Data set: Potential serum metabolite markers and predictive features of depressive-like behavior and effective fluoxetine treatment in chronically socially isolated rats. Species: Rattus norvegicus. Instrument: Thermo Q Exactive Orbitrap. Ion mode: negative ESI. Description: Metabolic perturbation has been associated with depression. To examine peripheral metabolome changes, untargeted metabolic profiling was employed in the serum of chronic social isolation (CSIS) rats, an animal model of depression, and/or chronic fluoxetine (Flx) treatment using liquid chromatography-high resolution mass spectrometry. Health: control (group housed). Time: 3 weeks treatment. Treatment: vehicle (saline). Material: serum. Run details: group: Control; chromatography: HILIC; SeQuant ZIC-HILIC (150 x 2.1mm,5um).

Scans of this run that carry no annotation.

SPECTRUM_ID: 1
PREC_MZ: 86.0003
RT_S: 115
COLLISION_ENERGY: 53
ProductMz;I(rel)
86.000;999
62.717;190
73.233;173
57.112;162

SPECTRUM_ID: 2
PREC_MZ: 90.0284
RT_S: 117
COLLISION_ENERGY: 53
ProductMz;I(rel)
90.029;999
88.013;27
72.017;23
56.998;7

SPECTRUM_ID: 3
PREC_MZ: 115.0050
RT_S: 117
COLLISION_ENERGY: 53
ProductMz;I(rel)
71.014;999
115.005;201
73.990;161
74.527;147
90.223;145

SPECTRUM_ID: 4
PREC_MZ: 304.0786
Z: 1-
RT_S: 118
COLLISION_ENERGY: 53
ProductMz;I(rel)
79.958;999
61.988;766
91.975;559
247.198;484

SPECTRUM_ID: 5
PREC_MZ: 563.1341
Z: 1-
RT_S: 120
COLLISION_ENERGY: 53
ProductMz;I(rel)
168.528;999
292.467;965
56.200;927
91.973;922
108.375;906
204.583;867
57.262;862
97.000;853
119.557;820
76.310;808
62.316;795
50.873;746
83.982;738
63.432;719
84.825;684

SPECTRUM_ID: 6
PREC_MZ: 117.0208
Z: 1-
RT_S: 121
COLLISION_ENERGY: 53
ProductMz;I(rel)
74.033;999
73.030;351
100.013;101
56.022;20

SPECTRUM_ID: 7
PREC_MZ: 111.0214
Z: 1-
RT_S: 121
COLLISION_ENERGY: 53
ProductMz;I(rel)
111.022;999
75.256;42
107.225;36
99.673;35
66.591;35
54.468;33
59.999;30
54.609;29

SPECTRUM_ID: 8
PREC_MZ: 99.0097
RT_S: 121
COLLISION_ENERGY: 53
ProductMz;I(rel)
99.010;999
55.019;256
88.118;183
71.014;168

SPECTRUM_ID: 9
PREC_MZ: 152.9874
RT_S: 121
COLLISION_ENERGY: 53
ProductMz;I(rel)
79.958;999
152.988;433
96.961;395
80.966;351
61.985;51

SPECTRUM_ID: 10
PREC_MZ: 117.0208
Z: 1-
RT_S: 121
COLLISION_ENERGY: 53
ProductMz;I(rel)
73.030;999
75.034;905
83.909;140
91.285;136
109.611;134
62.374;116

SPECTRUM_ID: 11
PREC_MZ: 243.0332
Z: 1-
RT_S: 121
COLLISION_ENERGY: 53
ProductMz;I(rel)
163.077;999
162.070;728
79.958;716
243.034;348
80.966;276
148.054;208
142.068;192
91.974;136
122.039;128
63.026;85
52.075;75

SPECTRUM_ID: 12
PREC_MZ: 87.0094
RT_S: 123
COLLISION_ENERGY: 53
ProductMz;I(rel)
87.010;999
81.676;313
78.127;302
72.959;288
71.765;284
66.468;240
57.744;224
51.719;212

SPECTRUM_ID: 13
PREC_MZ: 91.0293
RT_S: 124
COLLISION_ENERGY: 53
ProductMz;I(rel)
91.029;999
74.639;85
57.081;74
52.697;71

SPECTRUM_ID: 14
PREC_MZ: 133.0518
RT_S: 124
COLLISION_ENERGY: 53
ProductMz;I(rel)
133.052;999
71.014;318
72.993;280
75.009;273

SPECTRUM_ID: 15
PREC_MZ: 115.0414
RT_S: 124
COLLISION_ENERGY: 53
ProductMz;I(rel)
91.975;999
76.941;941
65.963;773
58.053;748

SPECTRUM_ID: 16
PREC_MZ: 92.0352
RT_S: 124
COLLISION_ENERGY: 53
ProductMz;I(rel)
92.035;999
88.401;561
79.919;436
55.039;433
53.383;398
54.218;394
62.572;364

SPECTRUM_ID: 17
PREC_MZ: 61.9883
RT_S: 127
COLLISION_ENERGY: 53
ProductMz;I(rel)
61.988;999

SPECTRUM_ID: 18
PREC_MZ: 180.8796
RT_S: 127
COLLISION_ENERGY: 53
ProductMz;I(rel)
57.976;999
116.936;207
180.880;134
77.008;66

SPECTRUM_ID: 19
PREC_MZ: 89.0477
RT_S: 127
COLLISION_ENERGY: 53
ProductMz;I(rel)
71.014;999
87.009;661

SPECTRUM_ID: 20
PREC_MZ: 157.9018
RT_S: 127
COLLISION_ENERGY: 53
ProductMz;I(rel)
99.927;999
57.976;512
157.902;391
131.923;83
89.109;68

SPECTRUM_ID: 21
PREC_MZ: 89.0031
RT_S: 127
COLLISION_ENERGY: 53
ProductMz;I(rel)
71.014;999
87.009;669

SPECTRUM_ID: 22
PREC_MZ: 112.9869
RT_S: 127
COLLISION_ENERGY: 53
ProductMz;I(rel)
68.996;999
69.505;295
71.649;272
63.175;272
95.343;269
60.058;252
63.661;246
58.626;232

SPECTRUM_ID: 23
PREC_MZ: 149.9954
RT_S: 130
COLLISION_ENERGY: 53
ProductMz;I(rel)
149.996;999
106.006;489
82.831;394
75.333;357
91.326;340
76.233;335
61.451;304

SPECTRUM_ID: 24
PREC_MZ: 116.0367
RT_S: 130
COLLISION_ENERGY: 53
ProductMz;I(rel)
74.025;999
72.046;113
116.037;67
90.017;40
53.939;28

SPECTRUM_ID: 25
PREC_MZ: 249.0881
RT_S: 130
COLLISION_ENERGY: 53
ProductMz;I(rel)
120.047;999
187.089;587
249.087;452
79.958;345
203.092;298

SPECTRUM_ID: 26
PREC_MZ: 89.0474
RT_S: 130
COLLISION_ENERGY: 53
ProductMz;I(rel)
71.014;999
87.009;674

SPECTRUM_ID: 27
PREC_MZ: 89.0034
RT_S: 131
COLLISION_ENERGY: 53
ProductMz;I(rel)
71.014;999
87.009;725

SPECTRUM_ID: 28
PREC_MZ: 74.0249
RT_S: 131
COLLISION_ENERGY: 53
ProductMz;I(rel)
74.025;999
53.250;128
57.227;119
71.932;118
63.446;115
53.682;114
66.911;113
56.884;110

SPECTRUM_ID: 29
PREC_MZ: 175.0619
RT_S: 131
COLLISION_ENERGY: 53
ProductMz;I(rel)
109.641;999
98.619;935
109.301;915
87.684;865
122.559;858
72.115;841
83.452;808
153.216;790
143.391;773
72.019;752
50.798;729
58.811;668
75.489;643

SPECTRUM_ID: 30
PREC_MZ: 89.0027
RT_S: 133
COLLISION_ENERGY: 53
ProductMz;I(rel)
71.014;999
87.009;595

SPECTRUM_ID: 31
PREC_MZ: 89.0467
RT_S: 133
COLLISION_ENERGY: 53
ProductMz;I(rel)
71.014;999
87.009;675

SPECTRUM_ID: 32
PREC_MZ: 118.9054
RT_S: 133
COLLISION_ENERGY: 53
ProductMz;I(rel)
78.338;999
66.997;972

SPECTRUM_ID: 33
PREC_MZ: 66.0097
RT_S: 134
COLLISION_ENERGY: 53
ProductMz;I(rel)
66.010;999
58.659;48
52.047;46
58.783;43

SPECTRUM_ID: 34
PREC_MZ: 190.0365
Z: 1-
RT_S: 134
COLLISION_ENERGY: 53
ProductMz;I(rel)
152.391;999
79.531;940
68.579;801
186.358;800

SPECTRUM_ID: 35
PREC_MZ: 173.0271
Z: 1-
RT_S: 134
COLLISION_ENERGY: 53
ProductMz;I(rel)
173.027;999
115.022;707
101.007;476
93.035;462
58.968;244

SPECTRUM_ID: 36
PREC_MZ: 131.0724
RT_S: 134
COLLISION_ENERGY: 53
ProductMz;I(rel)
131.072;999
85.066;788
91.977;740

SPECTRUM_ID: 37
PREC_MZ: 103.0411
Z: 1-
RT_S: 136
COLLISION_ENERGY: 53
ProductMz;I(rel)
59.014;999
103.041;570
57.034;361
73.030;298
96.986;108

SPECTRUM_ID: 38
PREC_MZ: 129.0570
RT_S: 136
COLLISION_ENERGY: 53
ProductMz;I(rel)
129.058;999
58.129;719
81.151;685
71.924;636
88.760;612
51.045;604
56.607;597

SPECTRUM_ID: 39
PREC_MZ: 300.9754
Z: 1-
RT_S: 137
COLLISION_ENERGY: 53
ProductMz;I(rel)
101.041;999
300.976;885
183.046;680
79.958;351
80.966;300
221.019;187
91.976;113
134.057;102
244.048;97
261.893;96
206.011;94
98.115;83
68.903;79

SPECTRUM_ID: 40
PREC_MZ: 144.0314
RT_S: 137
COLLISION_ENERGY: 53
ProductMz;I(rel)
109.067;999
116.062;888
56.490;790
56.493;782

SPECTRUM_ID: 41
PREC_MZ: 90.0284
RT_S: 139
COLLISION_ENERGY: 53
ProductMz;I(rel)
90.028;999
72.017;29
80.654;18
57.727;17
58.642;16
50.022;14

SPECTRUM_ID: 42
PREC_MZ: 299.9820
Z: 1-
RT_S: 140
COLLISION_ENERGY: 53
ProductMz;I(rel)
184.049;999
299.982;886
102.044;855
101.041;649
79.958;462
80.966;367
220.025;230
183.046;116
97.872;97
76.096;90
180.976;86

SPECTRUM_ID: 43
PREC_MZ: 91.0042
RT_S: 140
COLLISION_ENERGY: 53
ProductMz;I(rel)
58.946;999
55.875;942
63.285;867
66.174;784

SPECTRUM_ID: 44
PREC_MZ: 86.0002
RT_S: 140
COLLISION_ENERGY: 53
ProductMz;I(rel)
86.000;999
65.744;355
71.773;309
51.535;307

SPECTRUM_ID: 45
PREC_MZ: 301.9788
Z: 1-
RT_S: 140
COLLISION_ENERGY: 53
ProductMz;I(rel)
102.044;999
301.979;922
184.050;839
101.041;623
79.958;445
80.966;346
173.986;234

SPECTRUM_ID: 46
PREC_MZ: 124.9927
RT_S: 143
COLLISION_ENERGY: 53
ProductMz;I(rel)
96.961;999
79.958;201
124.993;198
103.920;22

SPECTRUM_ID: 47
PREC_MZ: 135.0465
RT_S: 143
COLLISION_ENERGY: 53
ProductMz;I(rel)
135.047;999
99.927;538
89.025;243
117.036;233
58.055;223
93.052;200
51.036;177
91.976;166

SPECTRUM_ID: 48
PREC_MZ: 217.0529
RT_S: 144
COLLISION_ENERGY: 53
ProductMz;I(rel)
119.052;999
115.022;347
137.062;136
187.043;109
217.053;97
79.958;82
93.035;59
71.014;46

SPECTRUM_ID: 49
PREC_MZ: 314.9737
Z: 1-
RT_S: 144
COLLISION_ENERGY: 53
ProductMz;I(rel)
314.974;999
199.040;487
171.046;350
91.976;307
269.925;256
137.917;233
81.066;231
67.896;208

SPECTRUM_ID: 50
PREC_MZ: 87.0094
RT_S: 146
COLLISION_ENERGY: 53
ProductMz;I(rel)
87.009;999
54.924;122
52.211;119
58.834;116

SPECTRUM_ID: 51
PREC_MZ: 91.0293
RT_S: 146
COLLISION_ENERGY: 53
ProductMz;I(rel)
91.029;999
82.846;111
79.821;103
51.498;95

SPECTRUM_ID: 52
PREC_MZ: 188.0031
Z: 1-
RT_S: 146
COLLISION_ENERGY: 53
ProductMz;I(rel)
108.047;999
79.958;862
107.039;219
188.003;215
116.052;28

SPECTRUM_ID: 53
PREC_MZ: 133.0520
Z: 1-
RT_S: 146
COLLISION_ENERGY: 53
ProductMz;I(rel)
133.052;999
71.014;294
72.993;262
57.034;169
69.035;163
87.046;161
75.009;154
102.072;95

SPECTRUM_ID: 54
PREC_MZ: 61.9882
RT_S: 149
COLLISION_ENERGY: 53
ProductMz;I(rel)
61.988;999

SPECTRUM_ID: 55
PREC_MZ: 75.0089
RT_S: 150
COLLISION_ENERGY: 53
ProductMz;I(rel)
75.009;999
57.528;102
54.407;93
73.411;91
63.307;86
50.074;79
54.003;74

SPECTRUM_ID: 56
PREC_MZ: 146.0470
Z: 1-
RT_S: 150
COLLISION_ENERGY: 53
ProductMz;I(rel)
102.057;999
91.977;917
146.047;785
74.025;574
58.030;400
106.964;334
127.873;320
80.894;289

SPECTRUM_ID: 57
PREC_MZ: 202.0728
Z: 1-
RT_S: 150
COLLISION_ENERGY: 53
ProductMz;I(rel)
128.036;999
73.030;972
102.057;929
202.073;612
149.001;523
188.133;500
112.094;452
66.936;432
64.001;355

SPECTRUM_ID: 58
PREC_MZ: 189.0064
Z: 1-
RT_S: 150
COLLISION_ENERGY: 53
ProductMz;I(rel)
108.047;999
81.954;871
107.039;174
81.962;155
117.100;107
61.976;76

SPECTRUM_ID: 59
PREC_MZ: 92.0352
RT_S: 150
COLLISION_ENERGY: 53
ProductMz;I(rel)
92.035;999

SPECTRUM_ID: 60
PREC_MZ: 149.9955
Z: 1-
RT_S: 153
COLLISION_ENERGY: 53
ProductMz;I(rel)
149.995;999
106.006;845
79.302;556
68.291;548
71.756;514

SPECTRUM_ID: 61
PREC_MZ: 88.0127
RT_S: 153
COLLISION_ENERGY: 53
ProductMz;I(rel)
88.013;999
56.324;719
56.823;687
56.665;613

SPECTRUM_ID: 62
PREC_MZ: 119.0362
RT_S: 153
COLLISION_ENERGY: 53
ProductMz;I(rel)
119.036;999
75.009;500
72.993;404
91.974;205
90.951;168

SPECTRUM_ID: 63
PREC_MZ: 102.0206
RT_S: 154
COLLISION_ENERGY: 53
ProductMz;I(rel)
102.021;999
70.996;637
72.012;615
57.071;554
